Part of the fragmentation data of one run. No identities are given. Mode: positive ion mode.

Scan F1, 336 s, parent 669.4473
* 86.096	7
* 120.081	100
* 121.085	11
* 121.103	5
* 132.102	10
* 142.086	53
* 143.090	8
* 176.156	5
* 226.955	5
* 231.104	5
* 237.170	4
* 259.127	4
* 279.170	5
* 336.249	5
* 337.249	11
* 456.326	5
* 474.343	16
* 475.348	5
* 484.181	5
* 502.338	10
* 503.336	5
* 538.358	6
* 539.363	5
* 558.026	4

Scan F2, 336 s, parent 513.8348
* 100.075	6
* 111.055	6
* 133.102	5
* 147.117	9
* 155.082	14
* 157.103	7
* 159.118	12
* 161.132	7
* 173.136	5
* 177.128	7
* 178.129	6
* 180.138	6
* 183.079	15
* 201.091	4
* 213.167	6
* 215.178	6
* 229.085	100
* 235.155	4
* 237.169	5
* 293.195	4
* 319.246	10
* 325.255	5
* 337.256	30
* 338.264	5
* 354.284	7
* 355.267	9

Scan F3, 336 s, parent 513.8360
* 135.117	5
* 145.103	5
* 147.119	5
* 155.044	6
* 159.120	11
* 161.134	7
* 175.117	4
* 183.078	24
* 199.152	6
* 227.145	4
* 228.102	4
* 229.084	100
* 229.159	5
* 230.089	13
* 309.254	4
* 319.246	6
* 337.259	21
* 338.256	6
* 354.279	10
* 355.266	14
* 356.268	5
* 372.292	7

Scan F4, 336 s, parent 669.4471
* 86.096	8
* 120.082	100
* 121.085	13
* 142.088	30
* 259.130	5
* 279.173	7
* 337.250	6
* 456.331	6
* 474.352	9
* 475.341	5
* 502.333	9
* 503.340	7
* 520.338	7
* 538.356	9
* 539.358	6

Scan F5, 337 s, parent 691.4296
* 80.948	7
* 148.043	6
* 154.081	6
* 158.117	6
* 188.070	5
* 208.065	6
* 210.078	5
* 228.110	9
* 232.064	13
* 235.099	5
* 241.197	5
* 244.007	6
* 253.118	5
* 260.100	5
* 299.125	32
* 300.133	16
* 403.201	6
* 412.285	15
* 464.327	6
* 480.853	5
* 510.333	7
* 520.797	5
* 578.337	17
* 579.338	7
* 618.376	9
* 653.863	9
* 689.398	9
* 691.432	100

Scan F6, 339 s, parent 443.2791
* 86.095	8
* 119.088	5
* 145.105	6
* 147.119	5
* 161.130	7
* 163.109	4
* 173.125	6
* 191.141	5
* 221.984	4
* 227.178	4
* 238.170	5
* 239.160	6
* 257.115	5
* 279.083	4
* 299.113	4
* 325.254	4
* 335.239	6
* 343.229	3
* 352.746	3
* 369.263	5
* 371.285	4
* 422.302	5
* 440.068	4
* 443.279	100

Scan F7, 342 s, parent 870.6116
* 443.284	4
* 444.310	6
* 445.295	100
* 446.296	26
* 447.300	11

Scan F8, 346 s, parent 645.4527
* 159.120	5
* 337.254	8
* 355.264	9
* 369.282	33
* 370.286	13
* 387.290	14
* 388.297	5
* 445.295	100
* 446.297	29

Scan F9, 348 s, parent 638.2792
* 79.056	3
* 90.975	4
* 147.120	6
* 163.148	5
* 179.027	3
* 182.046	5
* 195.139	3
* 205.888	3
* 213.123	4
* 214.016	4
* 220.142	3
* 248.003	23
* 250.002	6
* 295.241	3
* 309.223	3
* 355.098	3
* 356.263	3
* 369.278	10
* 370.283	3
* 407.178	3
* 413.268	9
* 414.272	11
* 431.290	3
* 445.291	6
* 519.224	3
* 520.256	6
* 521.265	4
* 638.281	100

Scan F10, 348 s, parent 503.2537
* 80.946	28
* 82.941	9
* 84.080	8
* 85.024	9
* 111.075	9
* 135.044	13
* 135.125	12
* 187.152	7
* 195.097	8
* 220.082	7
* 228.105	7
* 231.127	9
* 231.174	8
* 236.039	7
* 315.200	7
* 336.268	8
* 337.251	8
* 361.168	8
* 415.214	9
* 425.191	8
* 432.260	13
* 443.268	17
* 445.297	100
* 446.295	19
* 461.262	14
* 470.289	9
* 479.274	12
* 500.177	7

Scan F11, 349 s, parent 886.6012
* 106.050	18
* 142.051	10
* 161.135	5
* 175.147	5
* 199.153	4
* 295.242	5
* 319.242	8
* 337.255	49
* 338.261	12
* 355.266	14
* 356.268	5
* 414.303	6
* 424.285	9
* 442.296	100
* 443.302	33
* 444.308	13
* 445.298	12
* 460.305	50
* 461.310	19
* 462.317	6
* 478.315	7
* 796.544	21
* 797.555	10
* 814.557	14
* 815.566	12
* 816.567	6
* 832.573	7
* 833.576	5

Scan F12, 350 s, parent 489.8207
* 133.104	16
* 135.120	16
* 147.119	21
* 149.136	34
* 152.068	15
* 158.969	21
* 159.120	37
* 161.098	20
* 161.133	15
* 173.137	21
* 175.149	27
* 177.130	26
* 181.053	15
* 189.129	30
* 198.080	47
* 199.154	17
* 213.130	25
* 240.187	13
* 245.172	16
* 270.208	15
* 309.228	13
* 319.245	25
* 337.257	100
* 355.731	14
* 382.191	17
* 437.363	15
* 444.794	17
* 446.294	32

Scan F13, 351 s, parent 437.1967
* 79.896	7
* 119.092	8
* 128.954	8
* 157.102	8
* 163.112	6
* 176.065	7
* 187.880	5
* 195.137	6
* 199.150	20
* 224.155	6
* 227.152	7
* 229.161	7
* 232.063	6
* 237.167	6
* 243.183	6
* 252.191	7
* 261.143	7
* 295.122	9
* 303.072	5
* 308.106	5
* 370.285	7
* 382.286	7
* 407.183	5
* 437.198	100

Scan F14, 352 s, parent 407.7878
* 95.086	29
* 107.086	40
* 119.086	29
* 133.102	43
* 135.117	24
* 145.101	27
* 146.106	16
* 147.117	55
* 149.135	31
* 157.104	17
* 159.119	100
* 160.122	20
* 161.133	80
* 163.115	22
* 173.133	17
* 191.144	19
* 199.146	20
* 209.159	29
* 227.148	16
* 227.184	36
* 254.207	16
* 255.179	19
* 309.258	16
* 319.244	24
* 337.253	46
* 355.268	34
* 369.281	83
* 370.288	28

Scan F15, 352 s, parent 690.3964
* 80.949	4
* 110.072	16
* 138.104	10
* 156.082	5
* 182.093	49
* 183.101	5
* 200.070	4
* 228.101	100
* 229.107	17
* 254.115	6
* 300.120	20
* 319.242	5
* 582.357	13
* 583.363	9
* 599.367	18
* 600.363	37
* 601.371	12
* 672.393	7
* 690.402	5

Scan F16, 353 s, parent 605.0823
* 139.087	5
* 180.113	6
* 187.014	4
* 208.097	4
* 208.983	4
* 210.137	4
* 211.096	4
* 216.033	6
* 269.071	4
* 331.158	5
* 342.849	4
* 348.880	5
* 381.083	4
* 385.344	4
* 403.180	4
* 411.274	5
* 412.147	4
* 413.269	5
* 439.109	4
* 465.245	5
* 533.141	4
* 558.237	5
* 560.267	4
* 567.092	4
* 567.134	4
* 569.101	10
* 603.083	42
* 605.079	100

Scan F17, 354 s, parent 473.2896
* 80.946	6
* 84.043	8
* 103.036	7
* 118.974	7
* 122.097	7
* 133.100	6
* 135.004	5
* 147.002	6
* 181.126	6
* 182.094	8
* 187.009	8
* 193.067	6
* 201.165	6
* 209.136	5
* 243.210	7
* 256.187	6
* 261.051	6
* 299.130	8
* 300.188	10
* 300.849	6
* 323.152	6
* 366.151	6
* 405.312	6
* 413.268	41
* 414.267	13
* 462.819	5
* 471.273	6
* 473.285	100

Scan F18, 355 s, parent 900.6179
* 102.054	19
* 120.067	38
* 145.100	12
* 159.093	8
* 213.169	9
* 319.242	9
* 335.252	8
* 337.264	19
* 338.262	9
* 355.268	100
* 356.272	23
* 373.276	28
* 374.284	12
* 396.253	7
* 428.340	8
* 437.195	13
* 445.330	11
* 456.312	28
* 457.299	9
* 472.309	8
* 474.323	84
* 475.329	13
* 477.775	8
* 489.218	7
* 492.336	9
* 494.332	10
* 535.343	8
* 883.601	9

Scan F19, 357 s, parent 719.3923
* 84.077	3
* 155.081	5
* 187.007	6
* 191.143	3
* 202.143	5
* 207.123	4
* 213.171	4
* 226.955	4
* 246.120	4
* 257.195	4
* 266.154	4
* 277.180	4
* 299.702	4
* 337.264	4
* 355.265	4
* 414.954	3
* 429.152	4
* 475.041	3
* 527.351	3
* 530.801	4
* 580.364	3
* 590.296	3
* 606.309	18
* 607.308	6
* 635.205	5
* 645.485	4
* 683.276	5
* 719.389	100

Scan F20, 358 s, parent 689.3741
* 181.076	5
* 182.096	8
* 210.052	5
* 228.101	11
* 253.099	7
* 299.103	100
* 300.107	16
* 301.107	5
* 301.130	6
* 413.268	4
* 600.355	6
* 618.387	9
* 619.389	4
* 642.302	6
* 672.384	4
* 689.372	9

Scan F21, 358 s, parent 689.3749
* 181.076	6
* 210.058	5
* 216.925	6
* 228.106	6
* 253.098	6
* 299.103	100
* 300.107	17
* 355.264	5
* 413.273	8
* 599.340	7
* 689.376	15

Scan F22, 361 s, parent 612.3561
* 80.948	5
* 123.040	8
* 128.071	47
* 130.031	6
* 146.046	6
* 147.118	7
* 150.061	5
* 157.103	5
* 159.118	12
* 160.119	5
* 161.131	12
* 176.076	100
* 176.115	4
* 177.079	8
* 178.072	5
* 213.165	8
* 222.079	6
* 225.171	5
* 227.182	7
* 241.166	4
* 241.219	4
* 255.175	5
* 256.176	4
* 265.198	4
* 319.247	13
* 337.253	23
* 609.347	4
* 610.347	8

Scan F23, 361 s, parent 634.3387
* 127.018	6
* 142.066	5
* 155.019	5
* 159.094	19
* 187.012	6
* 188.074	64
* 199.151	7
* 200.058	8
* 205.104	26
* 206.103	9
* 215.144	5
* 226.956	7
* 228.054	5
* 244.064	100
* 245.067	11
* 268.965	7
* 337.256	12
* 413.270	21
* 431.280	6
* 477.400	6
* 479.253	6
* 541.353	11
* 544.319	7
* 545.306	10
* 559.367	5
* 560.340	5
* 632.553	7
* 634.339	28

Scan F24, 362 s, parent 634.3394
* 102.074	8
* 120.938	6
* 128.953	9
* 143.084	6
* 159.099	8
* 188.074	51
* 189.074	9
* 205.099	54
* 215.189	8
* 226.059	6
* 228.098	6
* 244.065	100
* 245.067	11
* 286.967	9
* 287.140	6
* 309.265	6
* 319.247	9
* 337.262	7
* 381.972	6
* 413.264	8
* 443.705	7
* 443.792	6
* 501.365	6
* 514.364	6
* 516.301	8
* 535.149	6
* 544.305	15
* 634.339	25

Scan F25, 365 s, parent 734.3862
* 110.069	12
* 120.079	7
* 152.071	9
* 156.083	8
* 159.122	6
* 165.130	7
* 178.050	31
* 180.102	6
* 182.095	35
* 206.082	14
* 224.092	22
* 228.101	100
* 229.106	15
* 250.076	30
* 296.083	18
* 296.115	100
* 297.125	8
* 319.244	29
* 324.107	9
* 337.256	59
* 338.261	7
* 355.265	14
* 356.268	7
* 582.358	20
* 583.362	8
* 599.370	27
* 600.362	63
* 601.369	19

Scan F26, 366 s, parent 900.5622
* 122.029	5
* 317.231	11
* 319.244	8
* 333.223	6
* 335.239	51
* 336.244	14
* 337.253	30
* 353.251	17
* 355.263	12
* 356.273	5
* 371.263	7
* 456.257	25
* 458.278	15
* 459.309	98
* 460.312	100
* 461.316	22
* 472.340	7
* 474.267	9
* 476.284	19
* 810.514	13
* 811.519	6
* 828.521	12
* 829.530	7
* 830.521	7
* 846.534	11
* 847.535	6
* 864.544	8
* 865.550	6

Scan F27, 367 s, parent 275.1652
* 88.077	9
* 99.042	9
* 105.069	10
* 117.063	9
* 159.118	10
* 175.105	8
* 193.107	5
* 200.158	5
* 207.138	10
* 219.177	7
* 233.145	7
* 247.146	10
* 256.270	6
* 257.273	11
* 265.204	7
* 275.164	100

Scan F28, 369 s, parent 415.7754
* 93.070	14
* 135.086	17
* 139.115	13
* 145.103	11
* 147.117	18
* 149.099	10
* 159.119	39
* 163.109	11
* 171.119	10
* 173.133	29
* 175.149	12
* 189.129	11
* 191.147	21
* 199.154	22
* 204.072	17
* 209.130	11
* 209.158	11
* 213.134	11
* 213.167	28
* 241.162	12
* 241.197	17
* 254.207	12
* 281.191	10
* 309.259	10
* 319.249	20
* 337.253	100
* 355.262	21
* 383.298	56

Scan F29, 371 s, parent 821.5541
* 103.037	1
* 131.034	1
* 227.182	1
* 253.151	1
* 267.122	1
* 311.088	1
* 323.094	1
* 337.076	1
* 339.137	1
* 355.268	1
* 362.062	1
* 383.287	1
* 413.274	2
* 429.279	1
* 431.276	2
* 435.142	1
* 440.337	1
* 465.266	1
* 466.292	1
* 470.719	1
* 495.270	1
* 507.058	1
* 743.771	1
* 745.282	1
* 779.127	1
* 819.407	1
* 819.544	1
* 821.552	100

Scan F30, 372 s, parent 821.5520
* 80.947	1
* 122.031	1
* 159.116	1
* 168.092	1
* 173.134	1
* 184.086	1
* 196.101	1
* 205.101	1
* 208.898	1
* 215.031	1
* 234.074	1
* 254.909	1
* 256.821	1
* 279.126	1
* 289.142	1
* 313.129	1
* 413.268	3
* 414.278	1
* 431.283	6
* 432.283	1
* 433.284	1
* 465.257	1
* 483.271	1
* 501.199	1
* 521.159	1
* 807.375	1
* 819.540	2
* 821.552	100

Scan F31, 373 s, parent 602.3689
* 146.062	12
* 182.082	9
* 193.126	6
* 212.091	29
* 213.096	12
* 214.088	8
* 230.105	9
* 240.137	8
* 254.075	6
* 254.148	10
* 261.121	7
* 295.186	8
* 310.261	8
* 347.154	8
* 353.181	9
* 412.280	25
* 413.273	17
* 431.278	18
* 447.247	8
* 463.196	8
* 481.292	10
* 512.339	100
* 513.344	46
* 562.017	9
* 599.264	8
* 600.352	8
* 600.377	9
* 602.372	21

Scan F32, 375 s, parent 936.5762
* 161.137	3
* 207.141	2
* 275.957	3
* 293.116	2
* 327.240	2
* 337.257	4
* 355.269	6
* 373.278	5
* 399.017	2
* 413.207	3
* 446.235	2
* 453.229	2
* 470.296	3
* 471.305	3
* 488.300	3
* 503.305	5
* 504.297	3
* 536.322	3
* 572.355	3
* 704.287	3
* 779.057	2
* 844.567	3
* 860.573	3
* 862.559	2
* 916.562	2
* 932.599	4
* 934.638	20
* 936.578	100

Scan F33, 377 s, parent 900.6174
* 102.054	14
* 120.066	84
* 161.134	8
* 173.135	7
* 296.189	6
* 319.245	15
* 337.256	61
* 338.260	15
* 355.266	30
* 356.267	6
* 373.275	11
* 456.312	100
* 457.318	30
* 458.273	20
* 459.276	6
* 474.325	87
* 475.329	26
* 476.290	15
* 476.326	6
* 477.286	6
* 492.333	23
* 493.338	6
* 494.297	6
* 828.576	7
* 830.539	7
* 846.585	8
* 847.594	8
* 864.600	6

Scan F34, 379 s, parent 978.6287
* 152.072	22
* 181.052	6
* 198.079	100
* 199.081	8
* 280.121	5
* 319.246	10
* 337.255	27
* 338.260	7
* 355.269	14
* 356.267	4
* 360.186	5
* 506.324	5
* 534.322	71
* 535.326	26
* 536.328	5
* 552.332	72
* 553.335	21
* 554.335	4
* 570.344	15
* 571.346	11
* 906.591	5
* 924.595	9
* 925.601	7
* 942.604	8
* 943.609	5
* 944.612	4

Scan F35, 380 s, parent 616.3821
* 176.073	7
* 177.079	5
* 226.109	50
* 227.111	5
* 394.273	5
* 395.263	6
* 412.283	20
* 413.268	20
* 476.001	4
* 477.991	4
* 526.350	100
* 527.361	23
* 528.348	8
* 540.003	10
* 558.018	4
* 616.381	19

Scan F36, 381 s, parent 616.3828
* 161.134	4
* 176.076	8
* 226.108	67
* 227.113	8
* 301.061	5
* 331.957	5
* 333.955	7
* 412.281	19
* 413.268	18
* 414.273	6
* 477.989	5
* 526.353	100
* 527.354	42
* 528.357	5
* 540.012	8
* 558.018	9
* 616.381	24

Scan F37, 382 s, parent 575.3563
* 114.054	1
* 121.106	1
* 133.035	1
* 145.103	1
* 146.060	1
* 150.058	2
* 174.138	1
* 182.082	1
* 188.076	3
* 205.102	1
* 206.098	1
* 228.104	1
* 245.154	1
* 265.191	1
* 276.163	1
* 289.146	1
* 300.054	1
* 335.240	1
* 337.261	2
* 349.161	1
* 355.283	1
* 432.275	1
* 485.318	1
* 504.294	1
* 555.198	1
* 572.409	1
* 573.382	1
* 575.356	100

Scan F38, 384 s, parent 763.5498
* 135.116	4
* 159.119	19
* 161.133	5
* 193.122	4
* 213.165	5
* 254.208	7
* 319.243	8
* 337.255	13
* 338.257	7
* 343.267	5
* 355.266	100
* 356.267	21
* 357.273	7
* 373.276	37
* 374.280	14

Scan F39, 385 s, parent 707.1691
* 113.067	2
* 132.101	2
* 148.066	2
* 158.965	2
* 189.053	2
* 209.153	2
* 223.065	3
* 232.917	2
* 236.876	2
* 300.063	2
* 301.059	2
* 303.055	2
* 335.231	2
* 337.261	2
* 338.261	2
* 355.097	2
* 356.069	4
* 360.035	2
* 372.103	2
* 373.103	2
* 377.249	2
* 421.191	2
* 431.273	2
* 468.339	2
* 567.269	2
* 572.319	3
* 576.348	2
* 707.166	100

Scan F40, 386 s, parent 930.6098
* 104.053	12
* 132.104	8
* 148.059	18
* 150.061	59
* 151.065	9
* 161.135	9
* 186.138	9
* 189.128	9
* 213.167	8
* 232.100	8
* 309.258	7
* 319.245	18
* 337.256	63
* 338.264	20
* 343.258	8
* 355.266	100
* 356.268	25
* 373.278	39
* 426.302	8
* 484.306	17
* 486.304	63
* 487.307	16
* 488.302	17
* 504.316	98
* 505.319	38
* 520.338	9
* 522.333	14
* 856.611	7

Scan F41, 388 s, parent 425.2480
* 99.041	14
* 105.067	10
* 123.118	10
* 131.087	10
* 133.093	11
* 137.058	11
* 143.090	10
* 147.118	11
* 157.100	9
* 159.119	17
* 161.136	18
* 171.123	14
* 181.080	15
* 181.122	9
* 209.153	8
* 211.149	12
* 225.142	12
* 239.181	13
* 328.297	9
* 335.245	25
* 336.236	9
* 353.250	100
* 354.257	27
* 371.217	9
* 371.258	19
* 389.225	15
* 390.223	12
* 407.247	11

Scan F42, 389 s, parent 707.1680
* 91.051	1
* 149.045	1
* 154.063	1
* 159.116	1
* 167.055	1
* 181.088	1
* 182.096	1
* 185.134	1
* 223.066	2
* 252.178	1
* 254.114	2
* 283.044	1
* 285.014	2
* 286.014	1
* 287.008	1
* 299.066	2
* 300.067	1
* 300.122	3
* 320.241	1
* 337.258	1
* 344.015	1
* 355.070	3
* 355.269	2
* 357.075	2
* 361.038	2
* 372.107	1
* 650.368	2
* 707.168	100

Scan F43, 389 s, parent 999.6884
* 84.079	27
* 156.102	13
* 173.095	21
* 219.136	39
* 319.243	7
* 337.255	28
* 338.261	7
* 355.266	6
* 438.337	9
* 456.347	6
* 501.372	11
* 509.339	53
* 510.343	18
* 511.349	7
* 527.351	47
* 528.352	13
* 555.382	84
* 556.385	32
* 557.382	9
* 573.389	100
* 574.390	29
* 575.396	7
* 591.397	25
* 592.401	9
* 945.654	12
* 963.663	14
* 964.675	6
* 999.684	6

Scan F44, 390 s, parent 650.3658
* 142.066	4
* 145.100	5
* 193.093	5
* 201.167	4
* 227.155	6
* 260.092	100
* 261.095	10
* 355.265	7
* 413.269	8
* 650.368	47

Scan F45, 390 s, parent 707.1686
* 83.057	1
* 90.974	1
* 147.116	1
* 173.135	1
* 223.064	1
* 224.072	1
* 225.050	2
* 228.103	1
* 283.054	1
* 285.014	2
* 297.086	1
* 299.067	2
* 300.118	2
* 301.057	1
* 335.236	1
* 337.254	2
* 338.253	1
* 341.017	1
* 355.068	1
* 355.267	2
* 356.069	3
* 357.063	3
* 359.029	2
* 360.031	2
* 361.019	1
* 432.081	1
* 650.373	1
* 707.168	100

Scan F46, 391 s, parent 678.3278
* 216.033	21
* 219.113	4
* 227.144	5
* 337.251	4
* 355.262	4
* 356.288	5
* 523.254	4
* 588.295	100
* 589.298	17
* 590.297	13
* 678.332	28

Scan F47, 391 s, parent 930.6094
* 104.053	20
* 133.031	6
* 150.060	100
* 151.062	8
* 152.054	4
* 161.135	5
* 213.165	5
* 232.104	7
* 319.244	10
* 337.256	32
* 338.259	10
* 355.265	18
* 486.305	64
* 487.308	21
* 488.309	6
* 504.315	50
* 505.318	15
* 506.319	10
* 522.325	13
* 858.570	5
* 876.577	7
* 894.581	5

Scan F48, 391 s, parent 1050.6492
* 161.132	5
* 224.093	28
* 270.099	100
* 271.101	14
* 319.245	9
* 337.255	18
* 338.255	11
* 352.143	5
* 355.264	18
* 356.263	5
* 606.343	68
* 607.346	25
* 608.351	6
* 624.354	60
* 625.354	25
* 626.358	8
* 642.362	16
* 643.369	4
* 644.369	5
* 996.615	11
* 997.602	4
* 1014.617	11
* 1015.635	6
* 1046.656	4
* 1050.652	5

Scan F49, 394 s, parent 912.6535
* 86.095	21
* 118.088	4
* 132.103	37
* 149.136	5
* 161.131	4
* 214.151	5
* 215.153	5
* 231.176	5
* 320.246	8
* 337.257	33
* 338.261	7
* 355.266	67
* 356.266	16
* 371.257	6
* 373.272	13
* 440.352	10
* 468.348	34
* 469.353	14
* 470.357	7
* 472.336	5
* 484.348	7
* 486.360	100
* 487.362	26
* 488.364	12
* 502.341	5
* 504.371	21
* 505.364	7
* 843.536	5

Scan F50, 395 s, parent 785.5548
* 135.117	5
* 145.105	7
* 147.117	8
* 159.118	10
* 161.135	4
* 185.134	7
* 193.123	6
* 195.136	5
* 199.149	4
* 207.141	5
* 295.249	5
* 305.228	6
* 313.217	4
* 323.240	31
* 324.240	5
* 337.256	12
* 338.256	7
* 341.250	100
* 342.252	29
* 355.267	98
* 356.269	30
* 357.276	6
* 359.258	28
* 360.267	7
* 373.278	39
* 374.279	9
* 377.268	5

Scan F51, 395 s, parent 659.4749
* 84.078	15
* 147.116	18
* 159.119	30
* 199.146	14
* 213.169	12
* 242.185	22
* 251.189	16
* 323.245	12
* 337.257	50
* 338.258	20
* 355.265	100
* 356.266	39
* 373.277	46
* 410.308	40
* 410.812	14
* 419.310	66
* 419.815	24
* 420.319	16
* 428.315	35
* 428.823	18
* 438.340	12
* 456.350	12
* 483.356	29
* 484.363	17
* 501.365	32
* 519.381	20
* 614.454	16
* 614.954	12

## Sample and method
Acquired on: maXis
Sample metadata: method: maXis Q-ToF LC-MS/MS; material: synthetic conjugated bile acid mixture (bile acids CA, CDCA, DCA, HDCA, UDCA, muricholic acids with amino acids); run type: standard
Dataset: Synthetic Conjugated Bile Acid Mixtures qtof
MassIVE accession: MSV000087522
